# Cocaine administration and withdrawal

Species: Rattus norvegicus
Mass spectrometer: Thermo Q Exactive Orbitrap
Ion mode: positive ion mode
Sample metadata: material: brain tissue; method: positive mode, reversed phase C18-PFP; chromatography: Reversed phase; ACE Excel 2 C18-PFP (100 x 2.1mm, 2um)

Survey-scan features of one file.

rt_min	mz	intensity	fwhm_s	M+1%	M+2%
5.64	991.5	3.2e4	3	-	-
5.64	477.2	3.2e4	4	-	-
5.64	907.9	3.2e4	14	-	-
5.64	467.4	3.2e4	11	-	-
5.65	563.4	7.6e4	2	-	-
5.65	708.3	6.6e4	2	-	-
5.65	717.5	5.3e4	7	-	-
5.65	648.5	9.3e4	2	-	-
5.65	707.8	7.7e4	4	-	-
5.65	732.1	5.7e4	4	-	-
5.65	596.8	5.1e4	5	-	-
5.65	412.8	4.5e4	3	-	-
5.65	526.5	3.6e4	3	-	-
5.65	948.6	3.3e4	4	-	-
5.65	950.5	3.2e4	3	-	-
5.65	686.9	3.0e4	4	-	-
5.66	663.0	5.9e4	2	-	-
5.66	682.3	5.6e4	3	-	-
5.66	652.6	5.4e4	4	-	-
5.66	647.2	5.1e4	2	-	-
5.66	597.3	4.8e4	5	-	-
5.66	413.3	4.8e4	6	-	-
5.66	683.9	4.1e4	3	-	-
5.66	684.9	3.4e4	5	-	-
5.66	664.5	6.6e4	2	-	-
5.66	683.3	5.2e4	2	-	-
5.66	361.2	5.0e4	3	-	-
5.66	500.4	3.4e4	9	-	-
5.67	367.2	6.1e4	3	-	-
5.67	359.3	5.7e4	5	-	-
5.67	514.4	3.8e4	4	-	-
5.67	105.0	3.6e4	2	-	-
5.68	96.9	1.0e5	2	-	-
5.68	424.2	8.9e4	2	-	-
5.68	429.4	6.7e4	2	-	-
5.68	890.1	5.5e4	4	-	-
5.68	891.2	5.2e4	4	-	-
5.68	470.1	4.5e4	5	-	-
5.68	607.4	4.1e4	4	-	-
5.68	471.3	3.8e4	2	-	-
5.68	452.5	3.7e4	4	-	-
5.68	905.7	3.6e4	5	-	-
5.68	629.3	3.3e4	2	-	-
5.68	626.3	3.2e4	6	-	-
5.68	778.6	3.1e4	2	-	-
5.68	901.4	3.1e4	3	-	-
5.68	539.5	3.0e4	3	-	-
5.68	476.4	5.0e4	2	-	-
5.68	612.3	4.8e4	10	-	-
5.68	637.6	4.1e4	8	-	-
5.68	464.5	4.0e4	3	-	-
5.68	945.7	3.7e4	3	-	-
5.68	887.0	3.4e4	3	85	-
5.68	968.5	3.3e4	3	-	-
5.68	904.4	3.3e4	4	-	-
5.68	917.7	3.1e4	6	-	-
5.68	643.6	3.0e4	5	-	-
5.69	878.8	1.3e5	3	61	-
5.69	337.3	9.4e4	3	-	-
5.69	737.7	9.2e4	4	-	-
5.69	614.8	7.5e4	4	-	-
5.69	303.4	7.3e4	3	-	-
5.69	599.5	7.0e4	4	55	-
5.69	616.2	6.9e4	1	-	-
5.69	705.5	4.1e4	4	71	-
5.69	724.3	3.7e4	4	-	-
5.69	618.5	3.6e4	4	-	-
5.69	660.3	3.6e4	6	-	-
5.69	693.4	3.6e4	4	-	-
5.69	967.6	3.4e4	3	-	-
5.69	535.9	3.1e4	4	-	-
5.70	281.2	9.2e4	2	-	-
5.70	566.2	7.7e4	4	-	-
5.70	732.9	7.6e4	3	-	-
5.70	339.4	6.9e4	3	37	-
5.70	623.2	5.7e4	4	-	-
5.70	881.6	5.4e4	3	-	-
5.70	943.9	5.4e4	2	65	-
5.70	745.4	4.9e4	4	-	-
5.70	708.7	4.8e4	2	-	-
5.70	746.5	4.7e4	4	-	-
5.70	759.5	4.0e4	5	-	-
5.70	731.6	3.9e4	6	-	-
5.70	800.4	3.7e4	3	-	-
5.70	654.5	3.4e4	2	63	-
5.70	489.4	3.3e4	8	-	-
5.70	517.4	3.2e4	7	-	-
5.70	576.8	3.0e4	6	-	-
5.70	808.5	1.2e5	2	-	-
5.70	614.2	1.1e5	9	61	-
5.70	613.6	1.1e5	6	-	-
5.70	546.4	9.2e4	2	-	-
5.70	664.5	8.4e4	2	-	-
5.70	332.3	8.3e4	2	-	-
5.70	975.0	7.8e4	3	-	-
5.70	315.1	7.7e4	2	-	-
5.70	439.2	6.6e4	2	-	-
5.70	389.2	6.5e4	3	-	-
5.70	524.4	6.4e4	2	-	-
5.70	876.4	6.0e4	11	-	-
5.70	387.3	5.7e4	2	-	-
5.70	385.3	5.4e4	2	-	-
5.70	393.3	5.4e4	2	-	-
5.70	567.4	5.3e4	4	-	-
5.70	624.2	5.2e4	2	-	-
5.70	505.3	5.0e4	2	-	-
5.70	540.3	4.9e4	3	-	-
5.70	103.2	4.8e4	22	-	-
5.70	313.2	4.5e4	4	-	-
5.70	605.7	4.3e4	5	-	-
5.70	890.8	4.0e4	6	-	-
5.70	516.6	4.0e4	3	-	-
5.70	234.1	4.0e4	8	-	-
5.70	707.4	3.9e4	2	-	-
5.70	724.9	3.9e4	3	-	-
5.70	490.4	3.8e4	5	-	-
5.70	568.4	3.7e4	7	-	-
5.70	700.4	3.7e4	3	-	-
5.70	787.6	3.6e4	6	-	-
5.70	525.4	3.6e4	5	-	-
5.70	656.3	3.6e4	5	-	-
5.70	766.5	3.5e4	7	-	-
5.70	676.6	3.5e4	5	-	-
5.70	457.5	3.5e4	3	-	-
5.70	509.0	3.5e4	5	-	-
5.70	714.2	3.4e4	6	-	-
5.70	628.2	3.4e4	4	-	-
5.70	448.3	3.4e4	3	-	-
5.70	723.5	3.4e4	6	-	-
5.70	622.4	3.3e4	4	-	-
5.70	929.3	3.3e4	4	-	-
5.70	501.4	3.3e4	3	-	-
5.70	904.8	3.3e4	2	-	-
5.70	539.2	3.2e4	2	-	-
5.70	764.6	3.2e4	5	-	-
5.70	617.7	3.2e4	3	-	-
5.70	903.7	3.2e4	6	-	-
5.70	497.2	3.2e4	3	-	-
5.70	579.4	3.1e4	5	-	-
5.70	951.8	3.1e4	2	70	-
5.71	298.2	1.1e5	3	-	-
5.71	367.4	6.3e4	2	-	-
5.71	362.2	5.4e4	4	-	-
5.71	619.6	5.3e4	7	-	-
5.71	561.5	5.1e4	4	-	-
5.71	547.8	4.8e4	4	-	-
5.71	314.5	4.7e4	2	-	-
5.71	477.0	4.5e4	2	-	-
5.71	786.6	4.5e4	4	-	-
5.71	589.5	4.2e4	2	-	-
5.71	565.5	4.2e4	4	-	-
5.71	366.3	3.8e4	4	-	-
5.71	588.6	3.8e4	3	-	-
5.71	541.4	3.3e4	3	-	-
5.71	617.1	3.2e4	3	-	-
5.71	889.0	3.2e4	3	-	-
5.71	338.3	3.1e4	4	-	-
5.71	909.9	3.0e4	11	-	-
5.72	217.2	3.3e4	23	-	-
5.72	160.4	4.4e4	7	-	-
5.72	268.5	3.7e4	6	-	-
5.74	722.3	8.0e4	2	-	-
5.74	361.3	7.7e4	3	-	-
5.74	383.4	4.3e4	2	-	-
5.74	478.6	3.9e4	2	-	-
5.74	782.3	3.0e4	2	56	-
5.75	721.3	9.4e4	3	-	-
5.75	370.3	7.2e4	3	-	-
5.75	308.2	6.1e4	3	-	-
5.75	634.3	5.2e4	4	-	-
5.75	369.3	7.7e4	4	-	-
5.76	798.0	9.0e4	3	67	-
5.77	329.3	1.2e5	2	-	-
5.77	315.1	9.3e4	2	33	-
5.77	307.3	6.1e4	3	-	-
5.77	363.3	5.1e4	3	-	-
5.77	656.8	3.3e4	2	-	-
5.77	256.4	5.1e4	4	-	-
5.78	332.1	8.8e4	2	35	24
5.79	198.9	1.2e5	7	-	-
5.79	165.0	5.7e4	4	-	-
5.79	462.4	4.2e4	6	-	-
5.80	186.2	7.9e4	17	-	-
5.80	256.9	7.2e4	9	-	-
5.80	129.1	4.0e4	17	-	-
5.80	288.8	3.8e4	3	-	-
5.80	242.5	3.0e4	2	-	-
5.80	611.3	1.1e5	6	-	-
5.80	191.2	3.8e4	13	-	-
5.81	96.9	8.9e4	4	-	-
5.81	633.3	6.9e4	4	-	-
5.81	384.6	5.6e4	2	-	-
5.81	586.2	4.9e4	5	-	-
5.81	877.5	4.3e4	3	-	-
5.81	614.3	4.1e4	5	-	-
5.81	584.3	4.0e4	5	-	-
5.81	716.5	3.9e4	4	-	-
5.81	777.4	3.7e4	3	-	-
5.81	638.1	3.5e4	3	-	-
5.81	635.4	3.1e4	18	-	-
5.82	606.4	6.6e4	7	-	-
5.82	600.5	6.5e4	3	45	-
5.82	598.2	6.2e4	3	-	-
5.82	557.1	5.7e4	2	-	-
5.82	385.2	5.6e4	3	-	-
5.82	379.2	5.5e4	5	-	-
5.82	365.3	4.6e4	3	-	-
5.82	887.5	4.4e4	5	-	-
5.82	380.5	4.4e4	1	-	-
5.82	671.7	4.1e4	2	-	-
5.82	917.8	4.0e4	5	-	-
5.82	918.6	3.9e4	2	81	-
5.82	916.2	3.8e4	2	-	-
5.82	373.2	3.6e4	7	-	-
5.82	91.1	3.5e4	4	-	-
5.82	614.6	3.3e4	6	-	-
5.82	712.2	3.2e4	6	-	-
5.82	658.5	3.1e4	6	-	-
5.82	598.6	9.4e4	3	-	-
5.82	597.6	9.3e4	2	-	-
5.82	375.1	9.0e4	3	-	-
5.82	881.8	9.0e4	6	71	-
5.82	599.6	9.0e4	3	-	-
5.82	736.4	7.7e4	2	46	-
5.82	615.6	7.6e4	4	-	-
5.82	284.4	7.3e4	2	-	-
5.82	607.5	7.1e4	10	-	-
5.82	556.5	6.9e4	3	-	-
5.82	809.6	6.4e4	4	-	-
5.82	602.4	5.5e4	14	-	-
5.82	640.4	5.2e4	3	51	-
5.82	675.4	5.1e4	3	-	-
5.82	676.3	4.9e4	3	-	-
5.82	203.1	4.7e4	10	-	-
5.82	301.3	4.7e4	2	-	-
5.82	374.1	4.6e4	4	-	-
5.82	808.6	4.5e4	6	-	-
5.82	807.3	4.4e4	3	-	-
5.82	919.1	4.3e4	3	-	-
5.82	582.4	4.1e4	3	57	-
5.82	551.4	4.1e4	4	-	-
5.82	869.7	3.8e4	2	66	-
5.82	710.5	3.7e4	5	-	-
5.82	636.4	3.7e4	4	-	-
5.82	921.3	3.7e4	6	-	-
5.82	889.6	3.7e4	3	-	-
5.82	461.4	3.6e4	4	-	-
5.82	417.1	3.5e4	4	-	-
5.82	589.4	3.4e4	6	-	-
5.82	914.2	3.4e4	3	-	-
5.82	855.8	3.3e4	4	-	-
5.82	664.3	3.3e4	5	-	-
5.82	590.5	3.3e4	2	-	-
5.82	581.4	3.3e4	7	-	-
5.82	605.4	3.3e4	6	-	-
5.82	477.2	3.1e4	5	-	-
5.82	645.5	3.1e4	5	-	-
5.82	657.4	3.1e4	3	-	-
5.82	285.4	3.0e4	6	-	-
5.83	350.3	1.3e5	2	39	19
5.83	815.8	1.2e5	2	42	-
5.83	356.3	7.5e4	3	-	-
5.83	405.6	6.5e4	2	-	-
5.83	466.3	5.0e4	3	-	-
5.83	467.3	4.9e4	3	-	-
5.83	408.4	4.8e4	3	-	-
5.83	160.4	4.6e4	6	-	-
5.83	492.4	4.1e4	7	-	-
5.83	406.6	3.7e4	3	-	-
5.83	592.4	3.6e4	8	-	-
5.83	671.5	3.5e4	8	-	-
5.83	485.4	3.3e4	6	-	-
5.83	834.5	3.0e4	6	-	-
5.84	333.4	5.4e4	2	-	-
5.84	593.3	5.1e4	4	-	-
5.84	417.4	4.8e4	3	-	-
5.84	793.3	4.6e4	3	-	-
5.85	596.4	3.5e4	16	-	-
5.85	886.4	3.1e4	4	-	-
5.85	609.3	1.4e5	9	-	-
5.85	619.4	1.1e5	3	60	-
5.85	629.3	9.4e4	3	59	-
5.85	621.4	8.6e4	3	52	-
5.85	603.4	8.5e4	3	-	-
5.85	305.3	6.8e4	2	-	-
5.85	933.7	6.4e4	3	81	-
5.85	884.8	6.4e4	3	-	-
5.85	604.4	5.9e4	4	-	-
5.85	908.1	5.5e4	7	66	-
5.85	696.5	5.5e4	3	70	-
5.85	642.1	5.3e4	8	-	-
5.85	407.5	5.3e4	3	-	-
5.85	605.7	4.9e4	5	-	-
5.85	709.5	4.4e4	4	-	-
5.85	963.8	4.4e4	3	-	-
5.85	639.6	3.9e4	4	-	-
5.85	557.4	3.8e4	3	-	-
5.85	623.4	3.7e4	6	-	-
5.85	404.2	3.3e4	5	-	-
5.85	314.8	3.3e4	2	-	-
5.85	493.5	3.2e4	3	-	-
5.85	761.7	3.2e4	3	-	-
5.85	693.5	3.2e4	5	-	-
5.85	922.2	3.1e4	3	-	-
5.86	627.3	1.2e5	3	65	-
5.86	631.3	7.1e4	3	43	-
5.86	283.2	7.0e4	4	-	-
5.86	935.8	5.0e4	2	37	-
5.86	491.8	4.7e4	4	-	-
5.86	947.5	4.6e4	5	-	-
5.86	327.3	4.6e4	3	-	-
5.86	932.7	3.6e4	5	-	-
5.86	907.5	3.6e4	7	-	-
5.86	910.9	3.5e4	4	-	-
5.86	972.0	3.4e4	6	-	-
5.86	368.4	3.4e4	4	-	-
5.86	967.5	3.1e4	6	88	-
5.86	401.2	3.1e4	7	-	-
5.86	962.8	3.1e4	3	-	-
5.86	876.8	3.0e4	6	-	-
5.86	960.7	3.0e4	5	68	-
5.87	618.8	9.1e4	3	-	-
5.87	618.0	6.1e4	3	-	-
5.87	802.8	4.3e4	3	-	-
5.87	727.8	4.3e4	3	-	-
5.87	449.5	4.1e4	6	-	-
5.87	384.5	3.8e4	2	-	-
5.87	367.3	3.4e4	5	-	-
5.87	647.5	3.3e4	3	-	-
5.87	975.6	3.3e4	3	-	-
5.87	729.5	3.2e4	4	-	-
5.87	648.6	3.0e4	6	-	-
5.87	840.5	3.0e4	5	-	-
5.87	971.0	3.0e4	4	-	-
5.87	387.3	8.2e4	7	-	-
5.87	591.4	6.8e4	7	-	-
5.87	685.2	5.5e4	2	52	-
5.87	747.6	5.1e4	3	39	-
5.87	976.8	4.9e4	5	-	-
5.87	770.6	4.8e4	2	71	-
5.87	714.5	4.6e4	4	-	-
5.87	972.7	4.6e4	3	-	-
5.87	732.4	4.3e4	5	-	-
5.87	750.6	4.2e4	3	-	-
5.87	890.7	4.2e4	5	-	-
5.87	478.4	3.9e4	5	-	-
5.87	906.1	3.7e4	3	-	-
5.87	659.5	3.6e4	6	-	-
5.87	864.8	3.4e4	8	-	-
5.87	341.4	3.3e4	6	-	-
5.87	656.4	3.3e4	8	-	-
5.87	768.9	3.2e4	3	62	-
5.87	950.6	3.1e4	5	-	-
5.87	480.8	3.1e4	3	-	-
5.87	867.6	3.1e4	5	-	-
5.87	843.2	3.1e4	2	-	-
5.87	758.2	3.1e4	7	-	-
5.87	797.5	3.1e4	4	63	-
5.87	703.7	3.0e4	6	70	-
5.87	945.2	3.0e4	6	-	-
5.88	737.5	7.4e4	2	-	-
5.88	641.5	3.3e4	3	-	-
5.90	660.2	1.2e5	3	38	-
5.90	96.9	1.2e5	2	-	-
5.90	404.1	5.3e4	3	-	-
5.90	766.5	4.5e4	4	-	-
5.90	667.4	3.7e4	3	-	-
5.90	479.1	3.2e4	3	-	-
5.91	256.8	6.4e4	5	-	-
5.91	402.2	3.1e4	11	-	-
5.93	268.6	3.4e4	6	-	-
5.94	450.3	1.4e5	2	-	-
5.94	882.4	1.0e5	3	47	20
5.94	452.6	3.8e4	3	-	-
5.95	511.1	5.3e4	2	-	-
5.95	496.5	4.9e4	2	-	-
5.95	849.4	4.3e4	3	-	-
5.95	864.6	4.1e4	3	-	-
5.95	429.6	3.5e4	5	-	-
5.96	621.6	1.4e5	2	-	-
5.96	409.8	9.7e4	3	-	-
5.96	603.7	8.5e4	2	-	-
5.96	818.1	7.3e4	3	-	-
5.96	459.2	6.6e4	2	-	-
5.96	510.3	6.0e4	2	-	-
5.96	728.9	5.7e4	4	-	-
5.96	730.6	4.7e4	2	-	-
5.96	680.5	4.7e4	2	-	-
5.96	618.4	4.6e4	2	-	-
5.96	848.6	4.4e4	2	-	-
5.96	694.6	4.3e4	2	-	-
5.96	888.6	4.0e4	3	72	-
5.96	681.4	4.0e4	3	-	-
5.96	746.5	3.9e4	2	-	-
5.96	468.3	3.9e4	3	-	-
5.96	731.6	3.9e4	2	-	-
5.96	561.3	3.8e4	3	-	-
5.96	861.5	3.5e4	4	-	-
5.96	761.2	3.4e4	3	-	-
5.96	484.5	3.1e4	3	-	-
